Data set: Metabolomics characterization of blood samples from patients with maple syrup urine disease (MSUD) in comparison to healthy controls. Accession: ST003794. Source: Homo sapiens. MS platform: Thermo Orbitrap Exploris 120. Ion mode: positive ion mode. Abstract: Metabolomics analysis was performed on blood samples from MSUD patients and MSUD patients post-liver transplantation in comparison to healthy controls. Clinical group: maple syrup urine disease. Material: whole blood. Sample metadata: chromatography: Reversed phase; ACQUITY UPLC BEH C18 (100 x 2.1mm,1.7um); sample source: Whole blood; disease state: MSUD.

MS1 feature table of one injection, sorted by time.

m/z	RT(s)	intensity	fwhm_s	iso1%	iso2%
237.0634	41	1.9e5	3	-	-
689.2116	41	1.1e5	3	-	-
790.0659	41	9.6e4	3	-	-
329.1595	41	2.8e5	12	-	-
157.0108	41	2.1e5	3	-	-
176.1281	41	9.6e4	3	-	-
206.1023	42	7.2e5	3	14	-
450.0187	42	5.1e5	5	15	-
448.2905	42	4.8e5	8	23	-
404.2360	42	4.5e5	62	-	-
465.9926	42	2.7e5	5	-	-
379.5406	42	2.7e5	4	-	-
649.2191	42	2.0e5	6	33	-
251.5060	42	1.6e5	4	-	-
454.4926	42	1.1e5	2	-	-
205.1012	42	9.5e4	3	-	-
768.0329	42	9.4e4	3	-	-
148.0969	42	9.3e4	4	-	-
266.9666	42	1.4e6	12	-	-
773.0390	42	2.4e5	4	-	-
170.0964	42	1.7e5	22	-	-
246.1083	42	1.4e5	4	-	-
263.0139	42	1.4e5	2	-	-
218.9813	42	1.0e5	3	-	-
577.9668	42	2.4e5	3	-	-
128.0707	42	1.7e5	2	-	-
176.1029	42	1.6e5	2	-	-
118.1228	42	1.2e5	2	-	-
261.9951	42	1.0e5	3	-	-
136.0619	42	9.4e4	4	-	-
526.9539	42	3.9e5	6	-	-
549.9720	42	2.5e5	3	-	-
73.0648	42	1.7e5	6	-	-
320.1093	42	1.2e5	3	-	-
323.9958	42	1.0e5	9	-	-
388.2696	42	9.2e4	8	-	-
101.0963	43	6.0e5	18	-	-
187.1077	43	2.2e5	4	-	-
262.1032	43	1.3e5	4	-	-
167.0554	43	1.0e5	18	-	-
257.2476	43	1.8e5	20	-	-
76.0393	43	8.9e4	2	-	-
223.6341	43	8.1e5	2	21	-
100.0759	43	2.3e5	24	-	-
160.0604	43	1.1e6	7	-	-
148.0427	43	3.1e5	3	-	-
293.1290	43	1.3e5	5	-	-
446.2613	43	8.7e4	2	-	-
316.0774	44	2.0e5	8	-	-
606.0848	44	1.9e5	6	-	-
317.0840	44	3.2e5	11	-	-
148.0605	44	1.8e5	4	-	-
85.0649	44	1.5e5	8	-	-
130.0500	44	1.3e5	5	-	-
188.1281	44	8.8e4	6	-	-
335.0637	44	3.0e5	3	-	-
667.2297	44	2.7e5	3	38	-
684.2560	44	2.6e5	6	33	-
259.0925	44	4.1e5	2	9	-
84.9598	44	4.0e5	8	-	-
121.0649	44	3.1e5	26	-	-
143.9590	44	2.1e5	6	-	-
203.1026	44	1.9e5	11	-	-
119.0857	45	5.3e5	16	-	-
148.9758	45	3.2e5	8	-	-
307.1134	45	1.9e5	5	-	-
293.1208	45	1.8e5	1	-	-
210.0708	45	1.3e5	2	-	-
117.0548	45	1.3e5	9	-	-
118.9427	45	1.3e5	8	-	-
353.0915	45	1.2e5	4	-	-
205.0818	45	1.1e5	6	-	-
180.0880	45	1.0e6	2	6	-
245.1132	45	6.5e5	3	11	-
102.9705	45	3.4e5	11	-	-
432.0568	45	2.9e5	2	-	-
466.1351	45	2.3e5	3	-	-
229.1183	45	2.3e5	3	-	-
143.0816	45	1.9e5	3	-	-
163.0601	45	1.6e5	8	-	-
91.0575	45	1.3e5	5	-	-
74.0601	45	1.0e5	4	-	-
185.6300	45	5.6e5	6	14	-
325.0435	45	2.1e5	2	-	-
130.9652	45	1.6e5	8	-	-
120.9810	45	1.1e5	9	-	-
200.9723	46	5.2e5	13	-	-
136.0618	46	2.7e5	1	-	-
174.0873	46	2.0e5	3	-	-
248.1129	46	4.6e5	2	14	-
152.0567	46	4.2e5	2	-	-
212.0430	46	2.1e5	4	-	-
144.0655	46	1.2e5	6	-	-
136.9533	46	9.1e4	6	-	-
277.1031	46	6.4e5	2	12	-
192.0325	46	6.6e5	4	9	-
185.9986	46	2.6e5	3	-	-
136.0619	46	2.5e5	2	-	-
134.0813	46	1.4e5	2	-	-
204.0864	46	1.3e5	2	-	-
294.0900	46	1.0e5	3	-	-
224.0682	47	6.0e5	3	8	-
474.1038	47	5.3e5	2	19	-
276.1189	47	2.2e5	3	-	-
135.9454	47	1.3e5	4	-	-
293.0773	47	1.3e5	1	-	-
294.1124	47	1.1e5	2	-	-
119.0857	47	5.0e5	48	-	-
482.8111	47	1.2e5	5	-	-
224.1281	47	9.3e4	2	-	-
174.9568	47	8.7e4	10	-	-
463.0885	47	8.8e5	2	19	-
119.0835	47	5.4e5	3	-	-
291.0971	47	4.8e5	2	-	-
173.0669	47	3.1e5	2	-	-
140.0682	47	2.5e5	2	-	-
378.1154	47	1.5e5	3	-	-
499.0652	47	1.2e5	2	-	-
163.9403	47	1.0e5	5	-	-
231.1704	47	1.0e5	1	-	-
191.0484	48	8.7e5	2	-	-
458.0823	48	5.5e5	2	10	-
520.3119	48	5.1e5	3	33	-
384.0455	48	5.0e5	2	-	-
146.1176	48	4.6e5	2	-	-
409.1815	48	2.0e5	2	-	-
580.1675	48	1.9e5	2	-	-
105.0035	48	1.7e5	12	-	-
460.2906	48	1.5e5	2	-	-
254.0915	48	1.4e5	2	-	-
288.0845	48	1.2e5	2	-	-
202.0387	48	1.0e5	1	-	-
274.1033	48	1.1e6	2	14	-
181.0528	48	5.5e5	2	-	-
298.1317	48	4.8e5	2	-	-
290.1349	48	2.0e5	2	-	-
365.8834	48	1.9e5	4	-	-
177.9563	48	1.7e5	5	-	-
288.9490	48	1.5e5	9	-	-
606.9204	48	1.4e5	4	-	-
235.1652	48	9.9e4	1	-	-
293.0707	48	9.6e4	4	-	-
370.0522	48	6.2e5	1	-	-
162.0761	48	4.9e5	4	-	-
231.0975	48	4.3e5	2	-	-
640.1617	48	3.3e5	1	-	-
211.5227	48	1.5e5	1	-	-
386.0266	48	1.5e5	2	-	-
542.0687	48	1.5e5	1	-	-
775.1007	48	1.4e5	2	-	-
206.6505	48	1.3e5	2	-	-
207.0434	48	1.1e5	2	-	-
695.1338	49	9.7e5	1	-	-
120.0906	49	6.8e5	2	-	-
190.1073	49	5.6e5	2	-	-
104.0708	49	2.5e5	2	-	-
208.0638	49	2.2e5	2	-	-
186.0872	49	2.1e5	2	-	-
693.0727	49	2.0e5	1	-	-
209.0556	49	1.9e5	2	-	-
269.1610	49	1.3e5	1	-	-
320.1450	49	1.2e5	2	-	-
146.0924	49	1.2e5	1	-	-
487.1164	49	1.1e5	2	-	-
148.0968	49	1.3e6	1	-	-
484.2767	49	1.1e6	2	26	-
233.1132	49	1.1e6	2	-	-
641.1453	49	1.1e6	4	29	-
245.0768	49	7.5e5	2	-	-
242.5620	49	6.6e5	2	-	-
144.1020	49	4.0e5	1	-	-
189.0869	49	4.0e5	2	-	-
776.0839	49	3.4e5	4	25	-
77.3469	49	3.2e5	2	-	-
136.0624	49	2.8e5	2	-	-
87.0179	49	2.4e5	1	-	-
217.1295	49	2.4e5	2	-	-
156.0767	49	2.1e5	2	-	-
160.0427	49	1.8e5	2	-	-
173.0920	49	1.6e5	2	-	-
88.0840	49	1.3e5	4	-	-
276.0829	49	1.2e5	3	-	-
233.6422	49	1.2e5	2	-	-
190.9636	49	1.1e5	2	-	-
718.1003	49	9.9e4	2	-	-
373.0468	49	9.6e5	2	-	-
239.0201	49	5.0e5	2	25	-
97.0277	49	4.3e5	3	-	-
219.1339	49	3.1e5	1	-	-
484.1168	49	3.0e5	2	-	-
487.1496	49	2.3e5	2	-	-
363.5393	49	1.9e5	2	-	-
186.1124	49	1.7e5	2	-	-
115.0504	49	1.6e5	2	-	-
478.1336	49	1.6e5	1	-	-
444.0316	49	1.4e5	8	-	-
97.0289	49	1.3e5	5	-	-
332.0915	49	1.2e5	1	-	-
496.1438	49	1.2e5	1	-	-
407.1072	49	1.2e5	1	-	-
